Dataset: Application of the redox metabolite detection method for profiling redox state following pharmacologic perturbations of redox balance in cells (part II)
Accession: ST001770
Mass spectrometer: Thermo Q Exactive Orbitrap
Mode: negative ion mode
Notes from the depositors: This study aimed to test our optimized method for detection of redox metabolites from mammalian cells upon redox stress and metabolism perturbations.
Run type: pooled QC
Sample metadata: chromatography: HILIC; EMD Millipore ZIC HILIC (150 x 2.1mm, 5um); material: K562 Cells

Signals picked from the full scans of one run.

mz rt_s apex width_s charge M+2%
304.945 692 3.7e4 22 - -
149.009 695 1.2e5 18 - -
197.977 695 5.4e4 11 - -
220.147 695 5.0e4 21 - -
184.961 695 4.6e4 92 - -
294.868 695 3.8e4 34 - -
220.900 697 1.0e5 47 - -
152.989 697 1.0e5 15 - -
238.911 697 6.8e4 38 - -
190.036 697 5.0e4 13 - -
314.894 697 3.8e4 10 - -
118.952 699 1.6e5 59 - -
158.944 699 1.5e5 46 - -
146.046 699 1.4e5 11 - -
176.942 699 1.1e5 39 - -
192.920 699 9.9e4 48 - -
136.962 699 8.2e4 53 - -
198.924 699 4.7e4 31 - -
140.978 699 4.0e4 39 - -
338.067 699 3.8e4 11 - -
99.045 699 3.4e4 22 - -
224.916 700 1.3e5 36 - -
278.891 700 5.1e4 33 - -
300.885 701 4.2e4 29 - -
197.996 703 7.3e4 31 - -
168.981 703 7.0e4 13 - -
341.052 703 6.0e4 30 - -
205.036 703 5.2e4 26 - -
181.014 703 5.1e4 57 - -
258.892 703 5.0e4 35 - -
78.959 706 4.2e5 20 - -
87.009 706 1.9e5 55 - -
197.977 706 6.6e4 11 - -
152.036 706 4.9e4 61 - -
187.098 706 4.8e4 85 - -
201.965 706 4.5e4 13 - -
143.035 706 4.0e4 31 - -
137.036 706 3.7e4 26 - -
243.472 706 3.5e4 9 - -
236.024 708 8.4e4 9 - -
286.934 708 3.5e4 10 - -
655.113 709 4.0e4 11 - -
465.983 709 3.4e4 19 - -
305.069 710 2.5e5 13 2 -
633.131 710 1.6e5 12 1 -
452.083 710 6.8e4 13 - -
731.107 710 4.9e4 13 - -
189.041 710 4.0e4 18 - -
617.155 710 3.8e4 12 - -
667.068 710 3.4e4 13 1 -
588.077 711 1.7e5 15 1 -
89.024 712 4.3e5 31 - -
140.966 712 7.2e4 33 - -
275.089 712 5.3e4 11 - -
264.908 712 4.9e4 11 - -
172.958 712 4.8e4 46 - -
246.930 712 3.4e4 27 - -
180.958 714 5.5e4 35 - -
186.965 714 4.0e4 13 - -
177.029 714 3.8e4 42 - -
156.943 717 1.2e5 39 - -
122.968 717 1.1e5 42 - -
188.940 717 8.5e4 42 - -
110.970 717 7.7e4 11 - -
229.959 717 7.6e4 50 - -
208.947 717 6.7e4 11 - -
210.973 717 6.5e4 11 - -
222.915 717 5.8e4 33 - -
228.932 717 4.9e4 29 - -
219.969 717 4.3e4 37 - -
216.934 717 3.4e4 28 - -
261.073 718 2.4e5 11 - -
247.057 719 1.6e5 9 - -
265.020 719 8.7e4 10 - -
288.950 719 6.1e4 9 - -
229.047 719 5.9e4 10 - -
112.988 719 5.4e4 9 - -
179.020 719 4.2e4 26 - -
150.002 719 3.3e4 35 - -
313.004 721 1.0e5 22 - -
336.878 721 5.9e4 9 - -
238.901 721 5.4e4 8 - -
166.044 721 5.3e4 39 - -
252.915 721 4.2e4 3 - -
154.088 721 4.0e4 44 - -
260.883 721 3.7e4 7 - -
275.018 722 1.6e5 27 - -
272.992 723 2.5e5 15 - -
194.937 723 2.5e5 20 - -
216.919 723 2.1e5 24 - -
282.953 723 1.5e5 15 - -
336.869 723 1.3e5 5 - -
306.998 723 1.2e5 14 - -
232.884 723 7.2e4 15 - -
176.933 723 6.3e4 20 - -
204.999 723 5.5e4 11 - -
192.910 723 5.1e4 17 - -
238.879 723 4.5e4 14 - -
330.852 723 3.9e4 12 - -
115.077 725 3.7e5 35 - -
174.938 725 3.1e5 17 - -
218.905 725 2.2e5 13 - -
456.808 725 1.6e5 10 - -
314.865 725 1.5e5 10 1 -
136.940 725 1.2e5 15 - -
492.933 725 1.1e5 16 - -
238.892 725 9.6e4 13 - -
264.943 725 8.4e4 8 - -
268.997 725 7.2e4 16 - -
450.791 725 6.2e4 8 - -
145.051 725 5.2e4 96 - -
112.988 725 4.8e4 11 - -
145.124 725 4.7e4 72 - -
352.834 725 4.7e4 11 - -
358.841 725 4.4e4 13 - -
842.810 725 4.4e4 9 - -
352.824 725 3.7e4 11 - -
576.760 725 3.7e4 9 - -
234.158 725 3.5e4 12 - -
134.916 725 3.4e4 9 - -
625.885 725 3.4e4 13 - -
602.900 726 3.2e5 11 1 26
314.876 726 8.8e4 10 - -
434.813 726 6.5e4 7 - -
434.825 726 4.6e4 10 - -
496.989 726 3.7e4 16 - -
138.971 727 3.5e5 13 - -
106.996 727 2.5e5 57 - -
290.968 727 2.3e5 16 - -
195.927 727 2.1e5 11 - -
176.917 727 2.0e5 11 - -
330.842 727 1.6e5 9 - -
98.964 727 1.4e5 11 - -
152.918 727 1.2e5 15 - -
97.960 727 1.1e5 13 - -
700.879 727 1.1e5 13 - -
232.875 727 9.4e4 8 - -
442.018 727 9.3e4 23 - -
722.861 727 7.6e4 13 - -
388.936 727 7.0e4 10 - -
338.855 727 6.8e4 11 - -
308.048 727 6.5e4 14 - -
820.826 727 6.0e4 9 - -
254.894 727 5.4e4 5 - -
218.914 727 4.4e4 13 - -
412.841 727 4.3e4 5 - -
300.945 727 4.2e4 10 - -
252.463 729 1.6e5 21 - -
85.030 730 1.9e5 22 - -
111.020 730 1.4e5 31 - -
252.960 730 1.3e5 13 2 -
520.908 730 9.6e4 17 1 -
96.964 730 9.3e4 9 - -
372.985 730 8.9e4 13 - -
522.942 730 5.9e4 16 1 25
316.862 730 5.8e4 9 - -
174.041 730 5.0e4 59 - -
254.857 730 4.9e4 10 - -
458.804 730 3.8e4 10 - -
120.938 730 3.7e4 13 - -
194.082 730 3.6e4 9 - -
278.872 730 3.5e4 13 - -
618.879 731 5.7e4 12 - -
288.987 732 2.9e5 14 - -
402.996 732 2.5e5 22 1 -
158.935 732 1.3e5 20 - -
392.904 732 1.1e5 16 1 17
323.029 732 8.3e4 26 - -
224.907 732 5.3e4 4 - -
260.873 732 4.8e4 7 - -
415.956 732 4.2e4 13 - -
116.072 732 4.2e4 81 - -
640.862 732 3.5e4 9 - -
436.957 733 5.6e4 14 - -
186.005 734 2.0e5 15 - -
142.015 734 7.1e4 17 - -
124.017 734 5.0e4 11 - -
458.938 734 5.0e4 10 - -
149.097 734 4.9e4 105 - -
130.023 734 4.7e4 20 - -
185.082 734 4.2e4 81 - -
437.926 734 3.3e4 13 - -
216.981 736 4.5e5 15 - -
154.015 736 2.3e5 13 - -
526.912 736 1.7e5 18 1 24
624.892 736 1.1e5 12 - -
212.989 736 9.9e4 33 - -
294.994 736 9.8e4 13 - -
216.015 736 8.8e4 17 - -
198.004 736 7.5e4 55 - -
112.012 736 5.2e4 20 - -
493.947 736 4.9e4 7 - -
372.972 737 3.6e4 10 - -
194.947 738 6.5e4 24 - -
252.982 738 3.6e4 27 - -
123.009 738 3.5e4 20 - -
604.071 741 1.9e5 14 1 16
174.947 741 6.2e4 24 - -
198.918 741 4.9e4 22 - -
205.036 741 4.0e4 11 - -
301.532 741 3.6e4 9 - -
548.894 742 4.4e4 16 1 -
197.979 743 1.1e5 11 - -
191.011 743 7.0e4 20 - -
168.991 743 6.7e4 24 - -
192.920 743 5.2e4 20 - -
367.053 743 4.3e4 15 - -
222.915 747 7.8e4 21 - -
180.958 747 5.6e4 24 - -
360.971 748 2.0e5 39 - -
279.233 748 3.8e4 5 - -
251.470 749 3.5e5 18 - -
224.916 749 8.6e4 26 - -
525.929 749 8.0e4 16 1 -
504.947 749 7.5e4 12 - -
220.900 749 5.4e4 20 - -
176.936 749 5.0e4 26 - -
238.128 749 5.0e4 8 - -
118.041 749 3.5e4 13 - -
304.079 750 6.7e4 10 - -
129.019 751 3.4e5 22 - -
131.083 751 1.8e5 15 - -
158.944 751 1.3e5 22 - -
136.950 751 7.6e4 28 - -
152.927 751 6.4e4 26 - -
601.924 751 4.3e4 12 - -
623.908 751 3.4e4 12 - -
260.893 753 5.1e4 19 - -
503.946 754 2.5e5 18 - -
156.943 754 1.5e5 31 - -
216.929 754 1.1e5 28 - -
140.966 754 8.1e4 24 - -
402.012 754 7.6e4 19 - -
252.469 754 5.5e4 10 - -
238.911 754 5.0e4 17 - -
172.958 754 4.6e4 22 - -
260.475 754 4.6e4 8 - -
521.958 755 3.8e4 20 - -
122.968 756 1.4e5 28 - -
118.952 756 1.3e5 26 - -
188.940 756 9.6e4 26 - -
251.971 756 6.2e4 17 - -
228.932 756 6.2e4 20 - -
212.003 756 5.7e4 103 - -
482.980 756 5.2e4 16 - -
152.035 756 5.0e4 9 - -
295.886 756 4.0e4 7 - -
235.943 756 3.7e4 7 - -
396.961 756 3.6e4 7 - -
490.874 756 3.6e4 9 - -
382.954 756 3.4e4 7 - -
258.891 756 3.4e4 7 - -
422.088 758 1.4e5 5 1 -
282.252 758 6.5e4 6 - -
310.979 758 5.5e4 7 - -
246.930 758 4.9e4 7 - -
88.040 758 4.4e4 15 - -
360.960 758 3.8e4 7 - -
221.964 758 3.7e4 7 - -
249.171 758 3.6e4 7 - -
226.018 758 3.5e4 7 - -
297.913 758 3.4e4 7 - -
221.155 758 3.3e4 7 - -
151.040 760 1.1e5 87 - -
462.927 760 5.9e4 7 - -
281.969 760 5.1e4 7 - -
227.071 760 5.0e4 7 - -
340.994 760 4.4e4 7 - -
411.983 760 3.7e4 7 - -
297.243 760 3.6e4 4 - -
444.070 760 3.6e4 7 - -
293.937 762 1.1e5 20 - -
263.475 762 8.5e4 7 - -
239.060 762 8.1e4 7 - -
339.917 762 7.6e4 10 - -
259.022 762 6.9e4 7 - -
294.180 762 6.5e4 7 - -
220.147 762 6.0e4 7 - -
257.981 762 5.4e4 7 - -
197.971 765 3.5e5 11 - -
136.994 765 3.2e5 15 - -
197.913 765 2.9e5 13 - -
98.490 765 2.0e5 15 - -
369.000 765 9.3e4 10 - -
239.140 765 8.9e4 7 - -
639.942 765 8.2e4 11 - -
251.970 765 5.9e4 7 - -
409.076 765 5.9e4 7 - -
245.039 765 5.6e4 7 - -
355.893 765 5.5e4 7 - -
107.991 767 4.1e5 15 - -
317.946 767 3.6e5 14 1 -
124.994 767 3.3e5 15 - -
259.961 767 3.3e5 21 1 -
135.986 767 2.6e5 15 - -
80.965 767 2.5e5 218 - -
129.092 767 2.5e5 162 - -
434.928 767 1.1e5 7 - -
281.969 767 9.8e4 7 - -
516.927 767 8.2e4 7 - -
361.910 767 7.2e4 11 - -
538.923 767 7.0e4 13 1 -
456.909 767 6.8e4 7 - -
411.984 767 5.9e4 7 - -
333.911 767 5.9e4 7 - -
235.943 767 5.4e4 7 - -
237.967 768 1.3e5 16 1 -
169.992 769 3.1e5 30 - -
108.992 769 2.3e5 17 - -
198.062 769 2.0e5 11 - -
440.945 769 2.0e5 13 - -
93.035 769 1.7e5 323 - -
339.928 769 1.7e5 21 1 -
253.944 769 1.6e5 17 - -
277.959 769 1.5e5 20 1 5
167.989 769 1.4e5 7 - -
459.906 769 1.2e5 30 - -
288.918 769 1.1e5 7 - -
235.170 769 1.1e5 7 - -
418.951 769 1.0e5 9 - -
365.925 769 7.4e4 7 - -
317.935 769 7.2e4 7 - -
402.012 769 7.0e4 7 - -
440.932 769 6.8e4 7 1 -
359.909 769 6.5e4 13 - -
580.260 769 5.7e4 7 - -
437.906 769 5.3e4 13 - -
282.252 769 4.8e4 7 - -
286.920 771 1.8e5 35 - -
197.968 771 1.4e5 9 - -
325.933 771 1.3e5 15 - -
81.046 771 1.0e5 230 - -
177.092 771 9.6e4 368 - -
351.928 771 9.1e4 7 - -
161.046 771 7.1e4 365 - -
241.145 771 5.8e4 9 - -
306.986 771 5.7e4 9 - -
420.958 771 5.5e4 22 - -
161.009 773 9.3e4 59 - -
290.968 773 4.3e4 7 - -
251.970 773 3.8e4 7 - -
235.134 773 3.5e4 7 - -
460.901 775 3.3e5 41 1 -
100.986 775 2.8e5 157 - -
118.952 775 1.2e5 68 - -
369.000 775 7.6e4 8 - -
96.977 775 6.7e4 31 - -
182.010 775 6.0e4 234 - -
282.252 775 5.2e4 7 - -
234.158 775 3.9e4 7 - -
95.980 778 7.3e4 278 - -
163.062 778 6.9e4 258 - -
241.218 778 5.6e4 137 - -
166.958 778 4.7e4 66 - -
294.904 778 4.3e4 7 - -
205.160 780 1.0e5 304 - -
129.056 780 9.4e4 90 - -
250.145 780 7.9e4 13 - -
264.908 780 5.3e4 40 - -
145.051 780 5.0e4 28 - -
308.058 780 3.8e4 9 - -
100.986 782 2.4e5 103 - -
601.012 782 2.0e5 11 - -
182.964 782 1.1e5 260 - -
114.056 782 8.1e4 208 - -
157.087 782 7.4e4 238 - -
172.025 782 7.0e4 20 - -
111.020 782 5.5e4 31 - -
256.237 782 5.2e4 152 - -
174.947 782 4.7e4 63 - -
226.018 782 4.7e4 13 - -
168.013 782 4.2e4 107 - -
154.088 782 3.5e4 96 - -
216.015 784 2.5e5 17 - -
176.942 784 1.1e5 70 - -
171.103 784 1.1e5 372 - -
192.920 784 9.5e4 66 - -
154.015 784 8.9e4 120 - -
622.995 784 7.1e4 14 1 -
116.983 784 6.5e4 22 - -
220.147 784 4.8e4 11 - -
698.991 784 4.5e4 13 - -
198.924 784 4.0e4 61 - -
169.087 784 3.6e4 31 - -
91.040 784 3.6e4 9 - -
192.023 786 7.2e4 24 - -
176.936 786 4.4e4 26 - -
238.911 786 4.0e4 18 - -
90.971 788 2.9e5 264 - -
194.947 788 5.2e4 31 - -
240.871 788 3.6e4 13 - -
112.988 788 3.4e4 11 - -
280.906 790 3.4e4 33 - -
521.984 791 2.5e5 27 - -
226.030 791 8.5e4 10 - -
152.927 791 7.8e4 70 - -
453.067 793 1.5e5 11 1 -
136.950 793 9.4e4 42 - -
197.997 793 7.0e4 18 - -
260.893 793 6.1e4 29 - -
